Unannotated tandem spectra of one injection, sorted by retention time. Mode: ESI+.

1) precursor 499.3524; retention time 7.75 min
497.2506 (21), 491.2338 (29), 419.2010 (32), 411.3172 (29), 341.1461 (21), 336.2130 (27), 335.2359 (66), 333.0978 (23), 303.1525 (21), 258.1035 (22), 255.0862 (22), 243.1590 (23), 231.1818 (21), 225.1234 (23), 205.1184 (22), 200.1409 (26), 181.0648 (21), 180.1034 (22), 177.0380 (24), 176.0666 (21), 169.9902 (28), 167.9929 (100), 165.9751 (23), 151.0876 (25), 146.1142 (24), 119.0858 (22), 118.0313 (70), 95.0885 (24)

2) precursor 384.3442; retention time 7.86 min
382.2944 (13), 364.3408 (10), 338.3332 (7), 329.1754 (7), 325.1259 (6), 321.3214 (9), 303.1337 (9), 292.1034 (8), 267.1163 (10), 262.2153 (6), 229.0861 (14), 213.1668 (9), 171.1133 (13), 169.9882 (9), 167.9965 (12), 145.0996 (11), 144.0912 (9), 139.1493 (5), 137.1390 (12), 133.1095 (9), 132.1018 (100), 132.0760 (13), 123.1051 (11), 122.0729 (14), 109.0900 (8), 105.0683 (11), 97.1102 (14), 95.0804 (11)

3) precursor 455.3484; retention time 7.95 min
455.3468 (100), 440.2849 (8), 439.3458 (15), 438.3356 (22), 437.3436 (15), 416.2882 (7), 384.0259 (7), 291.1781 (7), 289.0826 (8), 278.2482 (8), 217.1507 (7), 205.0818 (7), 202.0639 (10), 199.1620 (9), 191.1305 (11), 185.1271 (7), 178.0197 (6), 173.0778 (7), 169.1121 (7), 167.9890 (7), 162.1242 (7), 153.0605 (7), 151.0741 (35), 149.0635 (7), 129.0710 (10), 123.0780 (10), 111.0478 (7), 98.9828 (10)

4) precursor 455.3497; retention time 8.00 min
455.3487 (100), 453.4055 (13), 452.4214 (11), 438.3462 (12), 437.3351 (44), 359.3427 (15), 329.1958 (13), 326.3078 (18), 245.2234 (13), 235.0780 (12), 234.0531 (11), 225.1400 (14), 219.9807 (17), 207.9897 (17), 194.0064 (14), 193.1520 (16), 191.0876 (17), 190.1270 (12), 187.1540 (11), 177.1554 (12), 175.1384 (14), 169.9910 (17), 151.0720 (25), 147.1155 (13), 145.0956 (12), 118.0574 (14), 107.0845 (18), 103.0212 (22)

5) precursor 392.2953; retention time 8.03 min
392.2969 (11), 390.1953 (5), 294.1888 (4), 293.1956 (16), 234.1360 (4), 233.1389 (6), 231.1681 (4), 220.2113 (4), 211.1126 (5), 209.1364 (7), 197.1180 (7), 196.1224 (10), 195.1193 (100), 195.0877 (8), 194.0963 (6), 184.0770 (6), 183.1200 (6), 167.9869 (6), 165.2164 (5), 163.1497 (4), 159.1106 (4), 157.0989 (4), 123.1153 (4), 111.0202 (4), 100.1144 (8), 99.0903 (4), 99.0239 (6), 98.9823 (4)

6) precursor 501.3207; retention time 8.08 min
501.3221 (100), 405.3405 (4), 389.3712 (3), 374.3255 (3), 373.3867 (3), 373.3100 (56), 304.2685 (3), 302.1565 (3), 295.0191 (3), 272.0111 (3), 260.2338 (3), 241.0783 (3), 207.9848 (3), 192.1616 (4), 192.1112 (3), 191.1067 (10), 185.1247 (3), 179.1209 (4), 177.0898 (40), 173.0526 (3), 165.0925 (6), 163.0670 (3), 162.0657 (4), 149.0609 (3), 146.0745 (3), 136.0214 (5), 123.1179 (3), 111.0435 (4)

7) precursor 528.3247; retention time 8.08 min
528.3197 (11), 526.3959 (18), 484.3445 (12), 448.2627 (12), 446.2137 (14), 429.2532 (12), 405.2027 (11), 363.0627 (27), 362.0618 (61), 362.0030 (11), 336.0800 (12), 316.1779 (12), 290.2458 (11), 284.1610 (15), 227.0491 (15), 219.1031 (12), 215.1230 (13), 215.0385 (14), 210.1254 (13), 209.1318 (46), 195.0947 (17), 186.0812 (18), 185.0801 (100), 167.0874 (17), 153.0934 (20), 137.0432 (12), 111.0430 (16), 105.0741 (50)

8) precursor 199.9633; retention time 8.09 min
182.1053 (6), 171.9283 (4), 169.2139 (4), 169.0009 (14), 168.0049 (10), 167.9772 (13), 166.9783 (100), 166.0051 (32), 165.9808 (23), 165.9584 (11), 165.9381 (11), 144.0669 (8), 144.0453 (8), 137.9714 (16), 123.0184 (9), 123.0101 (7), 121.9977 (20), 120.0433 (9), 110.0122 (6), 109.0000 (10), 108.0133 (14), 102.0254 (18), 97.9469 (6), 95.0848 (12)

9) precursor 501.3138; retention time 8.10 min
499.4608 (12), 498.3351 (13), 490.2938 (11), 409.3371 (10), 373.3172 (99), 373.2602 (22), 359.3195 (10), 351.2224 (10), 309.1949 (11), 279.1160 (10), 238.0420 (10), 214.0891 (10), 205.1256 (14), 191.1481 (23), 191.0970 (59), 177.0913 (100), 165.0983 (11), 165.0819 (18), 164.1129 (17), 163.0333 (10), 161.0957 (11), 158.1115 (11), 151.0791 (35), 151.0478 (10), 145.0611 (12), 130.0566 (13), 121.1036 (17), 117.0690 (22)

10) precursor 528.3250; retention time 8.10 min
499.3453 (14), 498.3254 (13), 480.3547 (13), 467.3346 (25), 466.3179 (14), 454.3682 (22), 447.2956 (15), 422.3792 (13), 422.3374 (15), 362.0589 (28), 361.2906 (14), 329.1909 (13), 295.1757 (13), 239.1357 (14), 216.1456 (13), 209.1254 (26), 191.0933 (20), 186.0747 (29), 185.0803 (83), 176.0748 (20), 159.1186 (13), 148.0824 (16), 139.0800 (18), 123.0966 (15), 115.0702 (14), 106.0531 (14), 105.0685 (100), 104.0602 (17)

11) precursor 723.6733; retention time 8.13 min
721.4772 (5), 720.4497 (7), 650.4431 (5), 533.2784 (6), 491.3140 (4), 457.2253 (5), 448.2662 (4), 430.1717 (5), 384.3270 (5), 364.3704 (10), 363.3566 (11), 363.2915 (5), 362.3537 (100), 353.1221 (5), 343.6902 (4), 288.1956 (6), 277.2209 (4), 246.0208 (5), 239.2237 (4), 210.1954 (7), 209.1123 (4), 175.1300 (5), 173.0966 (7), 167.9742 (4), 157.1287 (5), 137.0915 (5), 123.1245 (7), 100.1111 (6)

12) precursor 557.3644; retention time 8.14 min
554.2463 (8), 421.2358 (24), 421.1989 (18), 420.2387 (100), 418.2163 (10), 411.2732 (7), 405.2094 (9), 381.7442 (8), 357.2390 (12), 356.2366 (17), 251.0594 (7), 223.0600 (10), 212.1255 (7), 211.1491 (13), 211.0924 (7), 199.0552 (7), 195.0672 (7), 193.0447 (7), 173.0757 (7), 169.9917 (8), 166.9848 (7), 163.1510 (9), 163.1174 (13), 151.0750 (62), 149.0611 (9), 145.1065 (8), 107.0899 (8), 95.0817 (11)

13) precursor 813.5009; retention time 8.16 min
762.4468 (17), 756.1639 (15), 642.3717 (31), 641.3196 (40), 579.4891 (19), 495.3592 (16), 473.2263 (15), 457.2737 (26), 447.3806 (16), 413.2172 (42), 413.1503 (15), 361.3128 (23), 357.1834 (34), 339.1898 (47), 329.2481 (19), 312.2929 (20), 229.1362 (100), 221.0887 (18), 215.0824 (15), 212.1596 (17), 211.1319 (49), 185.0889 (30), 184.0703 (36), 133.0360 (15), 129.0595 (35), 129.0426 (31), 127.1473 (19), 111.0396 (17)

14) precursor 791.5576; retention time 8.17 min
791.5519 (100), 789.6384 (4), 789.4809 (21), 744.4018 (3), 702.2780 (3), 638.3788 (3), 613.3469 (3), 605.4653 (4), 551.3844 (3), 523.4392 (3), 479.2435 (3), 452.2924 (3), 440.2859 (3), 385.3225 (3), 371.3417 (3), 365.1347 (3), 342.7875 (3), 312.2762 (5), 311.2911 (7), 273.0830 (4), 255.1665 (3), 202.0786 (3), 191.1305 (3), 184.1061 (3), 184.0669 (4), 164.0637 (3), 107.0813 (4), 104.1048 (4)

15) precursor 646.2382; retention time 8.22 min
646.2433 (21), 643.3870 (7), 506.2344 (5), 494.2247 (6), 487.3118 (6), 474.0597 (6), 440.1897 (9), 440.1455 (12), 440.1081 (9), 439.2334 (8), 439.1753 (37), 438.1935 (68), 438.1489 (100), 401.1615 (6), 361.9650 (8), 307.9993 (7), 284.0077 (7), 266.0138 (6), 210.0551 (7), 197.1337 (6), 195.1029 (5), 177.0700 (7), 171.1385 (5), 167.9956 (6), 152.1062 (6), 137.0615 (5), 133.0698 (5), 128.1570 (6)

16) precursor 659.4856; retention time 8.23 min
657.3906 (51), 656.8715 (55), 623.2297 (49), 522.0959 (54), 519.4429 (46), 509.2969 (54), 499.3781 (52), 491.2732 (75), 483.3550 (56), 447.2929 (47), 431.3129 (47), 429.1916 (49), 411.3919 (50), 368.2573 (45), 340.2549 (45), 325.1067 (51), 317.1545 (51), 316.9616 (52), 312.2912 (51), 299.3017 (55), 287.1258 (58), 271.0589 (48), 256.0851 (59), 252.2536 (53), 191.1297 (100), 189.1098 (54), 171.0856 (51), 165.0115 (59)

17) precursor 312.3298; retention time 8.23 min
310.3068 (100), 310.2610 (8), 310.2220 (12), 295.2157 (11), 272.1482 (12), 229.2336 (27), 228.2348 (30), 228.1985 (10), 213.1385 (7), 199.1177 (17), 197.0747 (22), 197.0020 (16), 170.1580 (16), 156.9135 (6), 145.0680 (20), 144.1340 (31), 129.9375 (11), 123.1058 (17), 116.1094 (38), 114.0868 (13), 111.0969 (22), 97.1146 (28)

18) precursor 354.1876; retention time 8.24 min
354.1854 (100), 297.1172 (1), 296.1007 (1), 282.0869 (2), 269.0847 (2), 268.0739 (12), 229.0461 (6), 228.0448 (29), 205.0163 (1), 191.1453 (1), 152.0161 (1), 150.0606 (3), 149.9971 (4), 146.1026 (2), 145.0964 (2), 145.0705 (1), 136.0439 (1), 135.0930 (1), 133.0914 (1), 132.0877 (5), 131.0817 (5), 128.0970 (1), 118.0734 (6), 117.0679 (2), 108.0902 (1), 105.0722 (1), 100.0502 (1), 99.0632 (3)

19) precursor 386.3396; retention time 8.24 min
386.3384 (100), 326.3369 (2), 306.2693 (1), 305.2636 (6), 304.2586 (34), 269.2218 (1), 260.2477 (1), 259.2430 (1), 213.1638 (1), 204.0394 (1), 196.1666 (1), 190.1720 (1), 189.1600 (1), 177.1232 (1), 167.9951 (1), 163.1452 (3), 161.1271 (2), 149.1310 (2), 149.0980 (1), 145.1023 (1), 137.1323 (1), 135.1166 (4), 134.1024 (1), 133.0992 (1), 123.1184 (2), 121.0992 (1), 113.0916 (1), 97.1053 (1)

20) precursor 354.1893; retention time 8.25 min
354.1866 (100), 352.1500 (1), 283.1028 (3), 269.0839 (4), 268.0774 (8), 229.0485 (4), 228.0454 (40), 199.9652 (1), 168.0742 (1), 167.0681 (1), 164.0825 (3), 159.1123 (2), 152.0137 (2), 151.0039 (1), 150.0676 (4), 149.9964 (1), 146.1058 (1), 145.1016 (2), 136.0474 (1), 132.0933 (7), 131.0822 (3), 121.0981 (1), 119.0843 (5), 118.0765 (9), 117.0675 (3), 113.0402 (1), 104.0635 (4), 103.0513 (1)

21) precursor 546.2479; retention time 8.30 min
546.2509 (24), 533.3404 (5), 491.2291 (2), 491.1866 (3), 490.1801 (7), 396.1415 (6), 379.2605 (5), 340.0766 (3), 316.0764 (2), 295.1866 (4), 294.1761 (3), 293.2068 (2), 293.1659 (4), 267.1369 (5), 232.2002 (6), 232.1753 (21), 231.1728 (100), 230.1531 (3), 216.1547 (4), 205.1184 (2), 191.1387 (5), 183.0700 (5), 176.1122 (6), 175.1081 (23), 173.0901 (3), 133.0662 (5), 121.1001 (3), 98.0609 (3)

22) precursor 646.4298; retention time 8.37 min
644.4722 (8), 644.3985 (26), 590.3721 (13), 587.3970 (35), 586.3995 (100), 534.2950 (55), 526.3744 (23), 517.3334 (8), 493.3478 (10), 475.2736 (12), 474.2678 (68), 414.2489 (14), 331.1781 (8), 313.3234 (12), 312.3215 (57), 302.1293 (8), 298.1605 (14), 280.1502 (68), 263.1415 (12), 262.1351 (42), 253.1362 (13), 244.1255 (9), 234.1396 (20), 217.1348 (8), 216.1315 (40), 207.1279 (13), 188.1394 (9), 133.0616 (9)

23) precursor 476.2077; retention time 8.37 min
474.3218 (5), 443.1519 (3), 421.1360 (4), 420.1383 (15), 375.3236 (13), 364.0735 (5), 316.0661 (3), 267.1706 (4), 260.0151 (8), 254.1288 (4), 253.1525 (7), 239.1400 (9), 193.1184 (4), 187.0985 (4), 167.9887 (5), 165.0806 (5), 163.0682 (4), 161.0936 (3), 159.1168 (6), 153.0521 (4), 152.0789 (9), 151.1108 (4), 151.0749 (100), 135.0726 (3), 121.0589 (4), 117.0684 (3), 106.0732 (4), 105.0691 (17)

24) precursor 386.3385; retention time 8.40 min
386.3437 (100), 384.3301 (4), 338.3536 (8), 305.2532 (9), 304.2633 (14), 271.2611 (3), 259.2396 (4), 256.2516 (3), 256.2173 (3), 233.1436 (6), 231.1311 (4), 207.1608 (3), 189.1777 (4), 180.1923 (5), 177.1928 (3), 177.1618 (6), 169.0895 (3), 168.1378 (4), 153.1259 (4), 149.1367 (7), 149.0982 (5), 135.1215 (7), 134.0713 (3), 117.0604 (5), 114.0899 (5), 107.0776 (6), 100.1113 (4), 95.0832 (3)

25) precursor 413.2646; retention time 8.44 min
413.2599 (100), 411.3809 (4), 365.3722 (11), 361.2083 (4), 338.3434 (6), 320.2478 (5), 305.1795 (5), 304.1504 (5), 303.3100 (5), 303.1390 (4), 302.1382 (24), 301.1385 (76), 293.2124 (5), 266.2917 (5), 249.0480 (4), 213.1633 (7), 190.0205 (7), 189.1318 (8), 189.0111 (27), 188.1585 (6), 171.0046 (9), 157.0987 (5), 152.0746 (7), 145.1063 (6), 140.1139 (5), 133.1023 (5), 114.9596 (6), 97.0569 (5)

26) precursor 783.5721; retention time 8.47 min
613.3703 (1), 454.2854 (1), 420.3100 (1), 415.2767 (2), 414.2709 (17), 414.0153 (1), 413.2610 (58), 395.3532 (2), 395.2621 (3), 394.2977 (22), 393.2919 (100), 392.2997 (1), 391.3156 (3), 364.3453 (1), 302.1366 (1), 301.1494 (7), 281.1863 (2), 281.1525 (2), 189.0180 (2), 188.9989 (2), 185.0763 (1), 184.0695 (3), 168.1434 (1), 157.1096 (1), 124.9919 (1), 97.0675 (2)

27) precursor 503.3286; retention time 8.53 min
503.3232 (13), 500.3719 (5), 445.2642 (4), 379.2199 (6), 378.1836 (4), 377.1865 (19), 357.2389 (4), 338.0982 (4), 314.1848 (5), 291.2373 (4), 265.1714 (4), 252.0875 (5), 252.0420 (10), 251.1769 (4), 251.0434 (100), 247.2310 (4), 247.1071 (4), 241.1025 (5), 234.2330 (4), 222.0891 (7), 192.0760 (4), 177.1156 (4), 175.1484 (5), 175.0281 (5), 166.0342 (4), 151.0309 (5), 149.1123 (4), 135.0795 (5)

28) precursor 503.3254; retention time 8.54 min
501.4285 (6), 501.2876 (5), 467.2833 (4), 405.3019 (4), 379.2198 (8), 379.1727 (6), 377.2339 (5), 377.2036 (7), 252.0484 (21), 251.0448 (100), 218.1152 (4), 191.1407 (11), 182.1201 (4), 178.0871 (4), 177.0970 (5), 175.0179 (5), 167.9844 (6), 165.1007 (4), 162.1357 (4), 161.1357 (6), 161.0692 (4), 153.0730 (4), 152.1068 (4), 151.0708 (6), 127.1469 (4), 125.1396 (4), 109.1006 (5), 105.0748 (6)

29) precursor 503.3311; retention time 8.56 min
461.2856 (4), 444.1611 (4), 441.3351 (4), 379.2389 (12), 378.1568 (4), 377.1844 (21), 377.1165 (5), 353.3748 (4), 351.0563 (4), 346.8320 (4), 307.2681 (5), 305.1895 (4), 261.2199 (4), 257.2278 (6), 253.0501 (7), 252.0490 (18), 251.0892 (12), 251.0498 (100), 250.9971 (11), 224.1428 (5), 191.1355 (4), 178.1877 (4), 177.0735 (6), 177.0526 (4), 175.0146 (11), 150.0883 (5), 143.0901 (4), 119.0838 (4)

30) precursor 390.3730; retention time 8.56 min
390.3686 (29), 388.3609 (55), 388.2961 (8), 387.2928 (8), 307.3008 (11), 306.2745 (23), 291.2680 (10), 273.2499 (10), 270.2838 (19), 224.0245 (10), 223.0701 (9), 218.1030 (8), 205.1431 (10), 193.1848 (8), 191.1803 (8), 181.1521 (9), 170.1449 (8), 167.9890 (11), 150.0206 (14), 149.0226 (100), 128.1058 (14), 124.0235 (8), 122.0918 (10), 121.0986 (27), 119.0874 (10), 114.0822 (8), 109.0995 (17), 95.0858 (10)

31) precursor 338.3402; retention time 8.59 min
284.2917 (14), 284.2329 (1), 266.2878 (1), 257.2620 (16), 257.2151 (2), 256.2606 (100), 240.2228 (1), 224.1405 (2), 200.9770 (1), 186.1893 (1), 186.1749 (1), 158.1560 (1), 158.1414 (1), 153.1345 (1), 149.1257 (2), 144.1395 (3), 142.1228 (1), 135.1122 (1), 128.1178 (1), 121.0895 (1), 116.1093 (4), 111.0831 (2), 103.1013 (3), 102.0938 (4), 100.0714 (3), 97.1043 (3), 97.0885 (1), 97.0621 (1)

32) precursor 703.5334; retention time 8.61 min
701.9387 (23), 701.3558 (15), 700.3481 (15), 387.2627 (22), 387.2390 (20), 370.2813 (34), 370.2195 (16), 369.2515 (100), 352.3719 (15), 352.3385 (39), 300.2453 (16), 299.2493 (25), 243.2249 (30), 226.2378 (15), 225.2180 (30), 208.2238 (15), 207.2112 (20), 204.1199 (15), 146.0641 (19), 145.0546 (45), 137.1390 (18), 127.0393 (38), 111.1232 (36), 111.1103 (16), 109.1000 (22), 105.0696 (17), 97.0250 (30), 95.0917 (15)

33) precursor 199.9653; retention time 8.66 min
199.9658 (6), 183.9870 (4), 168.9796 (3), 167.9842 (15), 167.0785 (2), 166.9848 (100), 165.9781 (41), 164.9658 (2), 160.1032 (2), 158.0976 (1), 155.9754 (2), 145.0885 (2), 144.0782 (2), 138.9680 (1), 137.9717 (1), 132.9956 (3), 123.0156 (5), 122.0035 (4), 110.0002 (2), 109.0049 (2), 107.9976 (1), 103.0407 (2)

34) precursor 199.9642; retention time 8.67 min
199.9658 (9), 177.9553 (1), 170.1037 (2), 168.9816 (13), 167.9869 (17), 166.9840 (100), 165.9768 (67), 160.1045 (1), 147.0892 (3), 137.9645 (2), 132.9997 (2), 130.0414 (3), 125.8622 (2), 124.0247 (2), 123.0090 (2), 122.0079 (7), 120.0511 (3), 108.9964 (3), 107.9995 (12), 107.9666 (1)

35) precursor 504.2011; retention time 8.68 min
504.2027 (34), 449.1440 (3), 448.1392 (5), 378.1906 (6), 377.1895 (26), 356.1108 (4), 355.1737 (5), 355.1033 (4), 337.2184 (4), 330.0945 (14), 323.1905 (6), 314.0673 (10), 307.2028 (3), 274.0332 (8), 252.0474 (10), 251.0471 (100), 239.1044 (5), 225.0916 (4), 192.1425 (3), 191.1393 (32), 188.0763 (3), 176.1118 (3), 176.0880 (3), 175.1118 (15), 165.0906 (7), 163.1064 (3), 147.0825 (4), 119.0876 (4)

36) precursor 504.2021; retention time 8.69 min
504.1993 (5), 502.4358 (2), 448.1470 (2), 430.1535 (2), 378.1943 (4), 377.1855 (15), 356.1143 (5), 346.8484 (2), 341.1701 (2), 331.1037 (2), 330.0977 (2), 314.0722 (3), 309.2471 (2), 309.2141 (3), 300.0443 (3), 298.0366 (2), 275.0373 (2), 274.0281 (2), 252.0479 (9), 251.0446 (100), 250.9723 (2), 191.1407 (20), 175.1073 (5), 167.9946 (3), 165.0896 (4), 153.0662 (3), 147.0765 (3), 105.0689 (2)

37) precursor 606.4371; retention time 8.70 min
603.4061 (10), 548.3841 (9), 547.4036 (11), 472.2818 (10), 435.2928 (8), 434.2788 (26), 434.2407 (9), 388.2626 (9), 323.1674 (33), 322.1607 (100), 304.1570 (24), 304.1368 (13), 281.1224 (9), 279.1869 (9), 277.1533 (14), 276.1546 (38), 272.2341 (9), 262.1354 (11), 247.1985 (9), 235.1413 (9), 234.1285 (8), 218.1205 (9), 214.1303 (9), 193.1049 (9), 185.1183 (8), 137.0624 (9), 109.1081 (9), 95.0531 (8)

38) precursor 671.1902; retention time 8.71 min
669.4255 (10), 610.4711 (5), 545.3934 (6), 507.2621 (6), 506.2432 (7), 506.2077 (9), 505.2065 (47), 504.2058 (100), 503.2403 (24), 498.3573 (4), 421.1720 (8), 368.2184 (5), 361.0256 (4), 357.1192 (4), 330.0989 (6), 314.0667 (7), 308.2621 (4), 294.1399 (4), 245.1074 (7), 239.1060 (5), 223.0576 (4), 213.0431 (4), 191.1451 (17), 175.1157 (7), 163.0299 (16), 158.1386 (4), 147.0824 (6), 139.0719 (5)

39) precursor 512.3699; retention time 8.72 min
495.3666 (52), 494.3866 (35), 481.3410 (40), 480.3415 (68), 463.3401 (31), 462.3400 (40), 454.3406 (50), 453.3351 (33), 452.3545 (100), 449.3061 (40), 420.3437 (37), 300.1266 (38), 283.1349 (39), 272.1287 (40), 270.1207 (41), 269.1091 (36), 268.0911 (50), 256.1322 (39), 254.1213 (34), 242.0826 (31), 238.1173 (35), 227.0869 (48), 190.0932 (48), 179.0808 (51), 178.0881 (48), 163.0680 (46), 159.1261 (31), 136.0735 (43)

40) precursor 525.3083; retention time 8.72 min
525.3127 (100), 523.6589 (8), 523.4018 (57), 522.6183 (7), 507.4757 (7), 506.3995 (11), 505.3720 (11), 315.0966 (8), 314.1440 (26), 282.1496 (11), 280.1489 (8), 280.1249 (7), 276.1148 (9), 268.2099 (8), 252.0476 (7), 250.1425 (7), 246.9442 (7), 246.1229 (8), 212.1102 (7), 211.1159 (7), 193.0887 (7), 184.1209 (8), 163.0767 (8), 160.1136 (7), 147.1133 (8), 133.1006 (7), 131.0600 (7), 109.0734 (7)

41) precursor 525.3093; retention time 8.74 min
525.3113 (100), 523.4103 (52), 522.4179 (10), 506.4110 (12), 505.3953 (18), 472.2092 (7), 469.3484 (7), 468.3540 (14), 400.2620 (7), 368.3420 (8), 362.3415 (6), 342.2133 (6), 314.1500 (6), 304.1205 (6), 289.9813 (7), 281.2833 (8), 280.1437 (7), 260.1326 (7), 244.1032 (8), 201.1193 (7), 188.1340 (7), 188.1018 (7), 175.1515 (11), 151.0728 (10), 149.0668 (6), 145.0933 (8), 139.1120 (10), 121.1112 (7)

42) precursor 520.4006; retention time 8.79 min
520.4042 (12), 440.3544 (3), 409.2792 (5), 408.2650 (11), 377.1885 (7), 319.2521 (5), 297.1432 (4), 296.1463 (20), 279.1337 (4), 278.1348 (13), 251.1431 (18), 251.0542 (7), 250.1425 (100), 232.1347 (15), 209.1139 (19), 208.1311 (10), 205.0983 (4), 192.1161 (3), 191.1040 (21), 190.1227 (16), 189.1581 (3), 167.9933 (9), 161.0830 (5), 149.0896 (7), 144.0866 (3), 125.0851 (3), 123.0902 (4), 105.0639 (3)

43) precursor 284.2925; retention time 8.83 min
284.2904 (100), 282.2007 (2), 268.2782 (4), 266.2481 (3), 243.2183 (3), 242.2409 (3), 217.1328 (3), 214.2170 (5), 200.1912 (4), 191.1935 (3), 187.1730 (2), 177.0056 (3), 175.1226 (4), 166.9673 (3), 158.1505 (13), 135.1162 (4), 131.1219 (4), 130.1128 (3), 128.1043 (3), 123.1146 (5), 112.0804 (4), 102.0911 (6), 102.0712 (4)

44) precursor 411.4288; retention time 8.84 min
409.3624 (2), 409.3324 (2), 395.4006 (1), 377.3360 (2), 372.3684 (1), 369.4053 (1), 368.3741 (4), 368.0940 (1), 367.3829 (17), 367.2879 (1), 366.4432 (2), 366.3714 (62), 356.1090 (2), 343.2429 (3), 338.1218 (2), 325.3257 (2), 306.2287 (1), 296.2430 (2), 287.0576 (2), 286.3022 (4), 285.2942 (21), 284.2926 (100), 284.2522 (4), 279.1117 (2), 274.2159 (1), 267.2809 (1), 228.2339 (1), 137.1239 (1)

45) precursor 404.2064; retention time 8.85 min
404.2090 (42), 402.3667 (8), 384.2541 (3), 378.3375 (5), 366.3674 (19), 361.2494 (2), 345.2417 (3), 284.2980 (7), 271.2586 (3), 252.2210 (3), 251.1482 (2), 223.1500 (3), 202.0654 (3), 192.0463 (3), 169.9915 (8), 168.9927 (10), 168.1933 (2), 168.0457 (4), 167.9926 (100), 166.9858 (4), 165.1644 (3), 165.1428 (3), 161.0960 (3), 157.1060 (4), 151.1110 (2), 140.1476 (5), 100.0749 (5), 100.0435 (3)

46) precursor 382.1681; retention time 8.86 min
201.9612 (13), 200.9673 (8), 199.9642 (100), 199.9166 (1), 168.9769 (2), 167.9758 (4), 166.9840 (17), 166.0149 (1), 165.9747 (19)

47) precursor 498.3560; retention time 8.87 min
498.3552 (15), 481.3599 (8), 466.3296 (5), 438.3192 (8), 436.3126 (11), 435.3063 (27), 434.3058 (100), 406.2948 (5), 374.3066 (6), 321.2801 (6), 298.1484 (5), 293.1295 (6), 289.1735 (6), 269.1106 (13), 257.1037 (7), 253.1098 (7), 252.1023 (54), 240.1011 (28), 232.1292 (7), 229.0939 (5), 227.0929 (10), 226.0820 (9), 224.1026 (10), 212.1225 (5), 177.0808 (6), 176.0651 (5), 167.0959 (6), 152.0744 (5)

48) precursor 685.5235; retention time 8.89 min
667.5020 (4), 523.4388 (6), 407.2788 (6), 387.2355 (5), 370.2610 (25), 369.2539 (74), 328.2473 (11), 327.2464 (20), 318.2121 (4), 300.2542 (15), 299.2523 (100), 297.2527 (5), 288.1272 (5), 261.2517 (5), 225.2122 (9), 207.2042 (18), 183.0603 (11), 151.1445 (11), 137.1301 (8), 127.0371 (7), 125.1292 (6), 123.1155 (14), 111.1153 (11), 109.0968 (13), 109.0254 (17), 97.1006 (11), 97.0253 (5), 95.0846 (17)

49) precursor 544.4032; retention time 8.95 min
544.4082 (18), 513.3865 (25), 512.3833 (42), 484.3765 (25), 481.4532 (8), 481.3567 (55), 480.3454 (100), 453.3576 (17), 452.3975 (16), 452.3514 (34), 448.3320 (15), 438.3592 (9), 422.3447 (8), 421.3430 (12), 420.3271 (11), 377.1876 (11), 365.3084 (19), 270.1161 (14), 270.0914 (9), 261.1361 (8), 260.1363 (26), 257.1010 (15), 256.1149 (17), 256.0824 (29), 251.0764 (8), 251.0435 (18), 242.1191 (8), 228.1029 (23)

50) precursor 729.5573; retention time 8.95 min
414.2907 (9), 396.2858 (16), 395.2740 (63), 387.2685 (12), 370.2658 (10), 369.2585 (54), 367.3723 (11), 366.3721 (100), 325.2668 (17), 299.2596 (10), 284.2933 (8), 269.2545 (10), 252.2388 (10), 251.2404 (18), 233.2255 (28), 225.2187 (16), 207.2079 (14), 151.1448 (12), 145.0493 (20), 138.1372 (9), 137.1317 (37), 127.0393 (20), 123.1153 (20), 111.1137 (17), 109.0994 (13), 109.0225 (10), 97.0995 (19), 95.0861 (21)

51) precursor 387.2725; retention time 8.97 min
385.3180 (9), 345.2560 (9), 310.3053 (7), 293.2665 (7), 231.9342 (14), 225.0419 (15), 212.1851 (7), 212.0347 (10), 205.9483 (9), 204.0074 (8), 203.9554 (31), 203.1431 (9), 202.9594 (48), 201.9619 (100), 191.1428 (8), 169.9835 (19), 168.9802 (23), 167.9720 (34), 166.9874 (16), 165.9784 (17), 149.0398 (8), 145.0491 (12), 137.1396 (10), 134.8417 (9), 123.1203 (9), 111.0265 (7), 110.0103 (12), 109.0236 (11)

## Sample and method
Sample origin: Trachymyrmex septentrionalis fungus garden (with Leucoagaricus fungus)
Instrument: maXis
This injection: material: fungus garden; setting: North Carolina (colony collection site); latitude and longitude as deposited: 34.39 N, 79.00 W; extract: dichloromethane-methanol 2:1; health: healthy; method: UPLC C18 reversed phase, maXis Q-TOF, ESI positive
Study: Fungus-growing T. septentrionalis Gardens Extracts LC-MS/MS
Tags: Trachymyrmex septentrionalis
